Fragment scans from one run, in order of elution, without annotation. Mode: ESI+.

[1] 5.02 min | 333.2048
ProductMz;height
317.210;850
311.188;649
259.053;729
256.114;669
245.156;579
219.206;569
211.134;859
150.069;609
149.052;999
95.044;599

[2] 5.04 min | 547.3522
ProductMz;height
545.313;243
529.339;561
455.312;207
387.238;999
374.225;207
370.234;264
369.228;228
359.221;316
339.112;205
112.990;212

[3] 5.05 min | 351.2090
ProductMz;height
349.258;589
349.217;450
349.191;999
333.202;385
316.270;385
207.093;409
205.085;483
127.115;589
126.131;360
81.069;655

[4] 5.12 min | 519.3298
ProductMz;height
519.333;999
517.309;920
457.289;262
349.202;291
239.130;208
201.088;216
177.067;230
149.095;259
137.057;270
123.036;284

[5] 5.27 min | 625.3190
ProductMz;height
625.327;999
623.366;199
623.031;205
622.027;500
605.221;147
307.160;139
207.108;135
193.117;147
184.097;139
143.112;159

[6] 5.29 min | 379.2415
ProductMz;height
379.245;999
377.246;87
377.169;106
292.205;76
267.219;83
257.087;74
189.127;76
187.097;69
183.142;70
136.086;88

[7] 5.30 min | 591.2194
ProductMz;height
591.226;505
589.329;428
354.204;295
327.157;393
291.174;404
247.063;933
227.132;295
203.110;280
189.092;999
137.064;521

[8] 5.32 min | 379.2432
ProductMz;height
379.241;999
359.216;85
333.198;114
320.188;112
305.123;82
264.265;81
249.140;91
229.161;94
223.168;99
127.070;81

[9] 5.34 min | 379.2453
ProductMz;height
379.242;999
377.234;230
341.123;149
269.095;165
236.141;138
222.197;156
163.113;187
123.076;147
119.081;149
111.078;149

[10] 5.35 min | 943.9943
ProductMz;height
943.998;999
715.417;241
579.353;212
424.478;296
407.270;267
394.179;216
290.212;262
247.131;258
217.049;203
205.119;203

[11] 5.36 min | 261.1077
ProductMz;height
261.111;999
119.085;382

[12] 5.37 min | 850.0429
ProductMz;height
850.037;344
809.026;118
808.006;999
675.986;140
635.970;78
563.968;83
473.287;83
250.110;83
237.940;74
137.057;83

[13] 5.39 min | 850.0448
ProductMz;height
850.047;316
809.994;111
809.005;173
808.000;999
563.953;106
557.027;111
543.954;150
279.194;121
245.936;100
162.094;125

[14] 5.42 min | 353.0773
ProductMz;height
351.226;450
333.217;999
313.194;649
251.168;712
230.142;774
217.156;737
211.131;237
201.161;500
151.152;937
99.113;986

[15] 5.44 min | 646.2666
ProductMz;height
644.370;58
595.405;43
483.264;56
338.117;47
337.104;999
332.144;484
316.122;166
315.123;854
150.067;65
149.061;543

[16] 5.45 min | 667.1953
ProductMz;height
665.348;113
355.085;76
354.081;89
353.078;999
351.207;85
351.121;79
337.103;125
333.201;60
315.107;61
243.127;75

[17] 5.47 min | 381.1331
ProductMz;height
381.136;999
362.270;63
361.273;69
307.259;77
291.206;62
290.209;87
283.038;66
233.116;113
223.172;69
83.062;147

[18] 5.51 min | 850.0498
ProductMz;height
813.356;81
809.012;157
808.014;999
534.342;94
447.244;85
440.201;81
320.943;88
298.901;91
211.095;100
183.105;138

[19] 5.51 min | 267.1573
ProductMz;height
267.154;999
265.182;107
265.137;102
251.171;77
206.106;45
177.164;126
171.101;122
137.096;120

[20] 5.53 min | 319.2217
ProductMz;height
319.225;999
301.199;101
301.070;43
282.269;48
281.258;149
277.122;54
234.117;62
217.167;78
209.013;44
171.140;45

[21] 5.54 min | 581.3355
ProductMz;height
581.328;999
579.348;424
578.336;223
562.303;226
411.231;170
308.122;180
301.211;195
281.206;175
252.122;172
123.039;208

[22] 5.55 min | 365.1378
ProductMz;height
365.140;999
363.248;127
363.207;136
363.157;125
343.197;183
327.237;111
249.146;110
231.145;117
150.144;142
101.060;111

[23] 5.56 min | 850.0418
ProductMz;height
850.043;313
809.014;229
808.975;137
808.005;999
675.983;182
427.106;120
409.229;118
267.924;127
256.966;118
184.063;144

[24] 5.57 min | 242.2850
ProductMz;height
242.281;999
239.069;94
183.137;158
181.161;113
163.098;105
161.090;154
159.120;124
143.104;139
139.078;137
80.940;113

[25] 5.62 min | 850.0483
ProductMz;height
813.944;87
807.999;999
675.981;155
655.987;97
633.379;86
431.233;93
369.942;93
335.170;91
275.196;94
245.937;151

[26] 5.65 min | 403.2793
ProductMz;height
403.277;999
401.290;70
401.232;54
385.272;122
360.148;109
297.174;75
219.137;75
174.096;97
159.124;103
137.096;69

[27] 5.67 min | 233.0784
ProductMz;height
233.078;999
231.058;114

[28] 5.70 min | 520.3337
ProductMz;height
520.340;999
517.389;116
503.319;118
391.211;50
340.033;50
258.118;56
240.099;48
184.069;343
152.073;48
104.105;156

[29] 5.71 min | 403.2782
ProductMz;height
403.280;999
401.290;198
401.249;157
385.279;138
376.308;173
361.250;151
280.230;129
261.121;154
239.052;132
195.151;170

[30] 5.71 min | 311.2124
ProductMz;height
309.227;370
294.217;319
293.211;999
275.208;228
273.188;246
241.110;228
211.144;228
192.112;246
165.094;292
109.091;324

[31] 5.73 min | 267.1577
ProductMz;height
267.154;999
265.142;94
233.230;134
230.193;155
211.088;132
127.072;98

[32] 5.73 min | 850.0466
ProductMz;height
850.051;425
809.016;349
808.002;999
693.973;144
314.267;173
256.973;140
248.919;140
245.934;191
224.062;181
147.108;158

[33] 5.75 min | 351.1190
ProductMz;height
351.123;999
349.247;243
349.205;233
315.027;150
292.082;211
232.129;182
191.061;204
189.170;166
115.074;274
101.060;239

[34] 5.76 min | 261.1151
ProductMz;height
261.115;999
184.094;170
166.066;218

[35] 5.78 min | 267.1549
ProductMz;height
267.154;999
251.251;208
250.146;130
240.077;45
222.932;314
206.143;306
205.114;204
119.084;306
111.121;253
95.052;383

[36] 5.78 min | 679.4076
ProductMz;height
677.340;866
492.308;495
491.310;999
477.309;557
459.313;407
456.233;358
293.150;301
171.095;336
143.061;314
109.103;309

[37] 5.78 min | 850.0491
ProductMz;height
850.050;332
811.481;157
809.003;184
807.998;999
695.982;149
675.978;221
399.051;145
320.913;171
234.957;173
184.072;163

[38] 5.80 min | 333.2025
ProductMz;height
333.202;999
331.178;314
330.409;130
290.204;184
288.137;149
247.959;149
235.102;272
208.124;195
149.053;456
97.062;65

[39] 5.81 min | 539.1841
ProductMz;height
539.187;999
537.333;93
536.277;81
399.240;76
291.190;52
255.127;50
224.894;60
203.132;54
157.100;80
125.098;53

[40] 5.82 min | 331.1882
ProductMz;height
331.185;999
329.213;149
313.231;102
279.127;129
269.205;139
259.130;158
178.014;180
160.127;185
150.064;97
149.057;168

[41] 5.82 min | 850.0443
ProductMz;height
850.048;748
847.431;243
808.980;475
808.001;999
676.980;208
543.963;248
472.925;194
431.946;197
425.242;238
319.942;302

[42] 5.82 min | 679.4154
ProductMz;height
679.412;999
677.418;144
495.255;127
409.227;110
366.270;110
365.132;199
352.222;107
227.109;109
137.132;122
95.083;109

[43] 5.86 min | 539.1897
ProductMz;height
539.188;999
537.359;155
536.329;183
462.231;112
291.179;93
270.197;123
246.075;128
227.132;130
209.117;105
141.082;112

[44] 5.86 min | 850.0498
ProductMz;height
807.992;999
556.327;224
542.362;192
533.305;205
449.205;173
417.943;178
361.246;173
241.161;167
234.963;181
153.088;173

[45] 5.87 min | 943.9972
ProductMz;height
841.375;764
776.329;789
639.306;740
534.271;814
517.291;728
463.034;777
381.142;703
227.127;999
143.107;764
104.107;826

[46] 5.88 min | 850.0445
ProductMz;height
850.051;331
848.513;152
847.498;117
808.983;113
808.001;999
696.003;101
675.976;187
451.960;123
339.953;118
337.110;100

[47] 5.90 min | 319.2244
ProductMz;height
319.223;999
317.092;32
314.118;19
301.218;129
297.851;34
219.208;61
99.124;47
99.038;51

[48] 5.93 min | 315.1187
ProductMz;height
313.240;117
197.134;87
149.058;999

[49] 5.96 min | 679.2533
ProductMz;height
677.428;81
676.368;65
366.128;111
365.133;561
353.160;64
339.104;76
338.111;191
337.101;999
335.189;88
210.157;61

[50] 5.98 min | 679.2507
ProductMz;height
677.379;114
491.302;87
366.136;160
365.135;970
363.253;77
338.107;147
337.196;131
337.100;999
252.136;72
163.084;86

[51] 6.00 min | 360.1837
ProductMz;height
318.054;88
315.192;64
267.207;64
239.244;78
237.116;94
177.019;64
163.073;999
105.073;173
105.035;122
97.065;125

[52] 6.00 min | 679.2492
ProductMz;height
677.422;91
366.140;168
365.129;292
339.105;93
338.107;288
337.102;999
265.218;99
211.166;85
141.090;100
112.082;121

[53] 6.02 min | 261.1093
ProductMz;height
261.106;999
243.111;133
201.071;218
193.155;78
151.112;65

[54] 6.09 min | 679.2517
ProductMz;height
677.440;54
367.136;35
366.139;166
365.134;999
338.104;144
337.103;533
335.221;54
191.111;31
184.067;48

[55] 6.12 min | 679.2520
ProductMz;height
451.277;44
381.290;46
367.141;46
366.139;250
365.135;999
338.115;135
337.208;56
337.102;610
335.221;88
301.181;44

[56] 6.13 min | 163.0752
ProductMz;height
163.072;999
106.034;29
105.030;268

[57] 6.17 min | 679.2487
ProductMz;height
677.436;47
677.392;43
366.138;239
365.134;999
338.117;58
337.100;244
335.187;64
183.080;33

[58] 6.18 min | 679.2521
ProductMz;height
677.403;32
403.738;30
366.139;182
365.134;999
338.105;120
337.105;382
335.173;35

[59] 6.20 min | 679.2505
ProductMz;height
677.402;44
451.321;32
367.150;84
366.135;202
365.136;999
338.112;42
337.104;209

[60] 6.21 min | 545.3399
ProductMz;height
545.345;999
543.338;203
417.250;226
401.221;309
365.136;200
337.104;188
267.156;200
195.100;185
177.090;229
127.148;194

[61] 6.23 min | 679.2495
ProductMz;height
677.394;268
675.480;111
477.337;108
399.285;116
366.136;281
365.133;999
351.164;107
337.102;567
321.203;98
95.060;113

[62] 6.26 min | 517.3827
ProductMz;height
517.380;999
515.385;397
515.293;260
482.350;268
333.134;221
245.142;468
227.124;221
187.148;236
135.077;200
91.056;277

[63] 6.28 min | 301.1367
ProductMz;height
301.134;999
283.276;155
265.200;170
263.152;214
249.218;64
245.219;123
223.096;117
221.218;85
185.186;35

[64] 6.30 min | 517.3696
ProductMz;height
517.363;999
515.369;429
481.309;143
376.211;138
227.129;163
209.075;138
205.069;166
189.158;249
173.088;183
135.113;143

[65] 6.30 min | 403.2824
ProductMz;height
403.281;999
271.080;204
269.004;85
215.014;80
183.098;68
173.105;60
163.071;71
160.086;89
159.037;102
153.050;60

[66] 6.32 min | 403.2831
ProductMz;height
403.281;999
289.179;71
285.182;90
271.078;79
215.015;84
205.123;80
187.022;175
161.101;112
134.088;104
127.067;91

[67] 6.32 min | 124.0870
ProductMz;height
124.089;999
124.037;118
123.079;175

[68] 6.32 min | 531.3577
ProductMz;height
529.352;511
529.303;497
403.284;398
387.242;560
371.238;881
369.226;999
343.244;723
245.141;420
189.116;805
121.068;434

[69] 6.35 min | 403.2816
ProductMz;height
403.284;999
401.284;113
367.289;116
361.177;157
271.075;166
215.028;138
194.086;289
187.020;110
183.101;210
163.072;311

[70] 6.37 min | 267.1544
ProductMz;height
267.153;999
265.238;122
249.107;214
235.203;347
228.220;50
228.105;389
207.133;122
135.097;278

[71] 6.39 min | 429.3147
ProductMz;height
429.314;999
427.378;112
345.223;106
325.199;155
324.326;169
309.285;112
276.147;106
209.107;100
181.071;120
149.087;108

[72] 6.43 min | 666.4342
ProductMz;height
666.440;527
664.456;43
185.079;66
184.073;999
107.047;35

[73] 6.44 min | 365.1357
ProductMz;height
365.131;999
363.297;119
363.237;471
363.201;86
328.298;122
317.215;93
297.185;44
172.143;98
153.095;94
126.052;114

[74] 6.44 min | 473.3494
ProductMz;height
471.354;946
471.325;759
471.269;706
375.219;906
317.179;880
289.141;706
284.116;746
227.228;706
177.112;999
164.152;946

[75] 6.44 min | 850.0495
ProductMz;height
847.515;115
809.004;417
808.004;999
694.044;107
675.983;158
583.954;100
471.970;145
329.201;158
293.918;104
217.158;117

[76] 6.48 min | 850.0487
ProductMz;height
848.464;144
847.537;218
809.003;239
807.997;999
675.980;208
451.959;157
319.228;132
315.145;132
248.912;258
232.094;163

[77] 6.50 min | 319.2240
ProductMz;height
319.221;999
284.276;82
277.065;86
207.101;75
151.099;65

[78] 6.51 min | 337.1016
ProductMz;height
335.183;999
320.144;966
319.322;246
251.123;983
213.122;950
164.097;934
107.096;737

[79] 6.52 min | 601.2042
ProductMz;height
601.210;999
441.216;68
383.279;72
233.089;89
233.064;71
191.095;67
185.056;67
177.162;78
117.088;82
99.050;70

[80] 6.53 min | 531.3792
ProductMz;height
529.353;999
487.310;415
379.190;415
359.177;467
247.134;545
233.077;441
229.140;532
215.130;409
139.110;564
89.062;519

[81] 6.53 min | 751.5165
ProductMz;height
751.516;999
749.449;83
749.402;106
563.389;51
561.331;65
520.072;51
502.931;50
467.327;41
395.190;47
240.088;48

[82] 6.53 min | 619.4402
ProductMz;height
619.436;999
540.004;64
507.354;81
478.009;83
295.203;64
293.177;61
203.181;73
193.119;64
173.132;73
168.981;68

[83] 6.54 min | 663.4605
ProductMz;height
663.456;999
661.374;74
457.314;58
370.261;43
305.215;42
293.206;52
247.215;42
238.139;45
97.064;42
95.088;42

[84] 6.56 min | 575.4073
ProductMz;height
575.405;999
572.336;74
517.289;72
393.196;90
377.269;73
283.205;64
283.131;75
267.112;76
233.052;66
125.097;65

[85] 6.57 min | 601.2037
ProductMz;height
599.441;589
599.273;845
549.391;478
479.172;649
458.287;530
422.341;487
381.108;717
354.258;504
233.088;999
139.113;547

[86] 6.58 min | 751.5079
ProductMz;height
749.449;999
748.634;483
611.381;414
573.378;290
530.346;317
437.218;526
387.246;381
285.133;311
159.088;344
111.042;381

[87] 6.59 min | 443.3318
ProductMz;height
443.329;999
441.256;105
333.302;46
249.159;46
245.200;74
244.131;45
181.072;57
143.055;48
135.084;63
125.060;51

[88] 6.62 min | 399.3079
ProductMz;height
399.311;999
381.280;58
379.344;70
379.307;58
354.871;106
241.045;61
187.016;58
181.077;72
151.107;58
89.059;84

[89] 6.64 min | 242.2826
ProductMz;height
242.284;999
225.147;72

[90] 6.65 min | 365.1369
ProductMz;height
365.135;999
363.302;124
363.205;84
348.178;130
311.245;82
296.981;74
241.192;88
175.116;97
151.094;128
150.027;53

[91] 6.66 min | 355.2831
ProductMz;height
355.280;999
353.319;45
353.187;39
344.712;51
336.278;40
315.194;40
297.137;49
294.214;47
107.082;49
97.097;73

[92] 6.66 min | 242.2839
ProductMz;height
242.736;55
242.282;999
242.027;225
241.064;225

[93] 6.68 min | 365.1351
ProductMz;height
365.139;999
363.304;54
363.263;44
305.232;47
273.234;54
242.144;42
205.116;60
175.127;96

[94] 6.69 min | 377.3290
ProductMz;height
377.326;685
375.323;159
341.248;149
205.163;172
195.123;999
177.115;273
167.091;152
113.130;149
89.061;124
85.100;149

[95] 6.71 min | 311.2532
ProductMz;height
311.256;999
294.207;241
293.248;224
291.137;177
271.261;331
207.124;151
197.151;224
186.155;254
133.098;237
109.098;151

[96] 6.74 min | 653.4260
ProductMz;height
651.445;820
637.388;820
484.387;999
483.369;861
465.253;609
364.238;747
338.113;853
337.100;861
184.078;844
97.065;593

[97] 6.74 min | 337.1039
ProductMz;height
335.210;999
335.171;495
320.194;200
225.174;609
216.842;219
213.112;619
211.080;314
203.123;495
127.147;447

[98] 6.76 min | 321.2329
ProductMz;height
321.237;999
319.194;163
303.217;440
219.138;116
201.149;112
188.119;203
170.104;161
167.143;112
145.094;194
131.064;130

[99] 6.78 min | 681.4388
ProductMz;height
681.437;999
679.485;45
679.420;72
553.357;37
493.349;48
379.137;36
365.142;67
272.175;38
229.104;37
203.145;37

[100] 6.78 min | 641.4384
ProductMz;height
641.437;999
624.423;282
623.440;654
453.349;226
435.316;274
397.245;226
308.206;266
269.183;229
155.139;244
137.135;311

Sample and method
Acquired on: maXis
Run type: blank
Dataset: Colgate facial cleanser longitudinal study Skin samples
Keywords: Facial cleanser, skin, temporal
MassIVE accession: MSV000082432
